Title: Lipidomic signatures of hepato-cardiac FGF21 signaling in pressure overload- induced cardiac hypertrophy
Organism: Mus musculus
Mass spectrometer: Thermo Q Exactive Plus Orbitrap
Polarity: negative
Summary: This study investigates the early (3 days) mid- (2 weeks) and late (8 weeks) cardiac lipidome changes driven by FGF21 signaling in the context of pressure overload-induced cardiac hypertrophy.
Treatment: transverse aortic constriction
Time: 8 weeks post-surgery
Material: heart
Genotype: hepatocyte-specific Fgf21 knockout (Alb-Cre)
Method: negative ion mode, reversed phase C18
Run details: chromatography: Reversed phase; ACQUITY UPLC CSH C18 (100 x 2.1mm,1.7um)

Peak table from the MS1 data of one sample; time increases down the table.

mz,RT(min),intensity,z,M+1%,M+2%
327.1916,14.93,6.1e4,-,-,-
230.9313,14.93,5.8e4,-,-,-
363.0096,14.93,5.7e4,-,-,-
1040.8069,14.95,1.0e5,1,60,-
267.0065,14.95,6.1e4,-,-,-
169.0071,14.96,7.8e4,-,-,-
589.0321,14.96,7.0e4,-,-,-
230.9878,14.97,8.0e4,-,-,-
641.0454,14.97,7.2e4,-,-,-
481.3329,14.98,6.7e4,-,-,-
571.0413,14.98,6.5e4,-,-,-
729.6162,14.99,3.6e5,1,46,15
1027.8676,14.99,9.6e4,1,69,-
1469.9479,15.00,2.5e5,1,89,-
1311.9471,15.00,7.7e4,1,67,-
725.6423,15.01,3.3e5,1,41,-
701.5850,15.01,6.6e4,-,-,-
473.2830,15.02,2.1e5,1,36,-
722.6676,15.05,1.9e5,1,50,-
709.6474,15.05,8.5e4,-,-,-
173.0808,15.05,5.8e4,-,-,-
220.9873,15.06,6.1e4,-,-,-
637.0333,15.06,5.8e4,-,-,-
212.9972,15.07,7.7e4,-,-,-
274.9959,15.07,6.5e4,-,-,-
673.0518,15.07,6.0e4,-,-,-
507.0285,15.07,5.9e4,-,-,-
286.1413,15.07,5.8e4,-,-,-
736.4877,15.08,1.0e5,2,78,-
477.0382,15.08,7.2e4,-,-,-
601.0314,15.08,6.6e4,-,-,-
401.0430,15.08,6.6e4,-,-,-
187.9409,15.08,6.2e4,-,-,-
541.0311,15.08,6.0e4,-,-,-
495.0289,15.09,7.6e4,-,-,-
748.4876,15.10,1.6e5,2,93,-
214.9931,15.10,9.8e4,-,-,-
230.9875,15.10,7.6e4,-,-,-
299.1493,15.10,7.2e4,-,-,-
539.0353,15.10,6.5e4,-,-,-
399.0269,15.11,6.1e4,-,-,-
669.0400,15.11,5.8e4,-,-,-
210.8479,15.12,1.4e5,-,-,-
571.0412,15.12,7.3e4,-,-,-
569.0451,15.12,6.5e4,-,-,-
459.0281,15.12,6.4e4,-,-,-
523.0602,15.12,5.9e4,-,-,-
691.0425,15.12,5.9e4,-,-,-
334.9979,15.12,5.8e4,-,-,-
673.4827,15.12,5.8e4,-,-,-
305.0232,15.13,9.2e4,-,-,-
649.0328,15.13,6.2e4,-,-,-
581.0446,15.13,6.0e4,-,-,-
246.9999,15.15,1.2e5,-,-,-
368.9996,15.15,7.3e4,-,-,-
623.0544,15.15,6.5e4,-,-,-
198.9980,15.15,5.8e4,-,-,-
523.0230,15.15,5.8e4,-,-,-
545.0259,15.16,9.5e4,-,-,-
1435.9663,15.16,9.1e4,1,98,-
551.0337,15.16,8.2e4,-,-,-
230.9881,15.16,7.1e4,-,-,-
242.1761,15.16,5.7e4,-,-,-
859.5887,15.18,1.8e5,-,-,-
449.0238,15.18,6.8e4,-,-,-
264.9909,15.18,6.6e4,-,-,-
381.2327,15.18,6.0e4,-,-,-
263.0116,15.18,5.7e4,-,-,-
206.8785,15.19,7.8e4,-,-,-
429.0372,15.19,7.6e4,-,-,-
230.9313,15.19,7.1e4,-,-,-
659.0362,15.19,7.0e4,-,-,-
839.6200,15.19,6.8e4,-,-,-
203.8775,15.19,6.5e4,-,-,-
335.8568,15.19,6.2e4,-,-,-
162.8873,15.19,6.1e4,-,-,-
298.9963,15.19,5.8e4,-,-,-
214.8509,15.21,1.8e5,-,-,-
207.8778,15.21,1.5e5,-,-,-
181.8562,15.21,1.3e5,-,-,-
258.9010,15.21,6.1e4,-,-,-
210.8480,15.22,3.4e5,-,-,-
179.8591,15.22,3.4e5,-,-,-
182.8556,15.22,3.0e5,-,-,-
206.8501,15.22,3.0e5,-,-,-
245.8947,15.22,2.8e5,-,-,-
176.8584,15.22,2.8e5,-,-,-
214.8459,15.22,1.8e5,-,-,-
240.8251,15.22,1.5e5,-,-,-
208.8485,15.22,1.5e5,-,-,-
224.8798,15.22,1.1e5,-,-,-
244.8971,15.22,1.1e5,-,-,-
1397.9497,15.22,9.7e4,1,70,-
330.8577,15.22,7.7e4,-,-,-
843.5938,15.22,7.4e4,1,68,-
216.8479,15.22,6.5e4,-,-,-
172.8887,15.22,6.4e4,-,-,-
209.8799,15.22,5.8e4,-,-,-
182.8606,15.23,3.6e5,-,-,-
158.8919,15.23,2.4e5,-,-,-
180.8551,15.23,1.9e5,-,-,-
184.8577,15.23,1.2e5,-,-,-
218.8773,15.23,1.1e5,-,-,-
413.0261,15.23,8.4e4,-,-,-
333.8567,15.23,8.1e4,-,-,-
175.8878,15.23,7.0e4,-,-,-
665.0447,15.23,6.9e4,-,-,-
213.8464,15.23,6.7e4,-,-,-
206.9720,15.23,6.6e4,-,-,-
187.0967,15.23,6.0e4,-,-,-
631.0417,15.23,5.9e4,-,-,-
251.0113,15.23,5.9e4,-,-,-
585.0573,15.23,5.8e4,-,-,-
180.9908,15.23,5.7e4,-,-,-
633.0584,15.24,5.9e4,-,-,-
481.0300,15.24,5.7e4,-,-,-
1423.9667,15.26,3.8e5,1,95,49
231.0048,15.26,8.5e4,-,-,-
176.9971,15.26,6.2e4,-,-,-
223.1084,15.26,6.1e4,-,-,-
399.0105,15.27,8.3e4,-,-,-
597.0191,15.27,6.7e4,-,-,-
635.0363,15.27,6.6e4,-,-,-
517.0313,15.27,5.7e4,-,-,-
1471.9639,15.28,1.8e5,1,103,-
627.0296,15.28,6.5e4,-,-,-
525.0561,15.28,5.8e4,-,-,-
563.0165,15.28,5.7e4,-,-,-
463.0229,15.29,8.3e4,-,-,-
611.0346,15.29,7.8e4,-,-,-
481.0133,15.29,7.5e4,-,-,-
724.4877,15.30,2.9e5,2,84,-
367.0042,15.30,7.4e4,-,-,-
657.0573,15.30,6.3e4,-,-,-
691.0424,15.30,6.2e4,-,-,-
312.1677,15.30,6.2e4,-,-,-
224.9980,15.30,6.2e4,-,-,-
619.0423,15.31,5.9e4,-,-,-
613.0511,15.32,6.0e4,-,-,-
363.0296,15.32,5.9e4,-,-,-
591.0480,15.33,8.0e4,-,-,-
483.0091,15.33,7.7e4,-,-,-
425.1105,15.33,6.1e4,-,-,-
605.0638,15.33,5.8e4,-,-,-
737.9979,15.33,5.8e4,-,-,-
561.0373,15.34,8.9e4,-,-,-
230.9882,15.34,8.3e4,-,-,-
453.0186,15.34,6.8e4,-,-,-
539.0353,15.34,6.8e4,-,-,-
595.0230,15.34,6.1e4,-,-,-
639.0296,15.34,5.9e4,-,-,-
537.0390,15.34,5.8e4,-,-,-
621.0386,15.34,5.7e4,-,-,-
349.0137,15.35,9.9e4,-,-,-
397.0311,15.35,7.9e4,-,-,-
417.0173,15.35,7.0e4,-,-,-
839.6203,15.35,6.8e4,-,-,-
663.0483,15.35,5.7e4,-,-,-
212.9974,15.36,9.9e4,-,-,-
483.0458,15.36,8.0e4,-,-,-
547.0218,15.36,7.7e4,-,-,-
435.0276,15.36,6.7e4,-,-,-
279.0065,15.36,6.2e4,-,-,-
443.0161,15.36,5.8e4,-,-,-
493.0499,15.36,5.8e4,-,-,-
293.1798,15.37,1.3e5,-,-,-
268.9858,15.37,6.7e4,-,-,-
487.0207,15.38,9.8e4,-,-,-
415.0217,15.38,9.2e4,-,-,-
543.0469,15.38,8.7e4,-,-,-
583.0402,15.38,8.6e4,-,-,-
501.0366,15.38,8.3e4,-,-,-
245.0042,15.38,7.4e4,-,-,-
549.0380,15.38,6.3e4,-,-,-
593.0267,15.38,6.3e4,-,-,-
385.0115,15.38,6.1e4,-,-,-
571.0414,15.38,6.1e4,-,-,-
675.0477,15.38,5.9e4,-,-,-
653.0455,15.38,5.7e4,-,-,-
321.0181,15.39,8.1e4,-,-,-
513.0193,15.39,7.9e4,-,-,-
643.0413,15.39,7.9e4,-,-,-
391.0025,15.39,7.2e4,-,-,-
193.0974,15.39,6.5e4,-,-,-
629.0256,15.39,6.5e4,-,-,-
513.0363,15.39,6.2e4,-,-,-
525.0190,15.39,6.1e4,-,-,-
535.0222,15.39,6.0e4,-,-,-
567.0286,15.39,5.9e4,-,-,-
176.9971,15.39,5.8e4,-,-,-
267.0065,15.40,7.7e4,-,-,-
515.0522,15.40,6.1e4,-,-,-
610.5620,15.40,5.7e4,-,-,-
173.0710,15.43,5.7e4,-,-,-
207.1132,15.45,7.1e4,-,-,-
230.9876,15.47,6.2e4,-,-,-
245.9034,15.47,5.9e4,-,-,-
319.0027,15.48,7.5e4,-,-,-
581.0445,15.48,5.9e4,-,-,-
238.9321,15.48,5.9e4,-,-,-
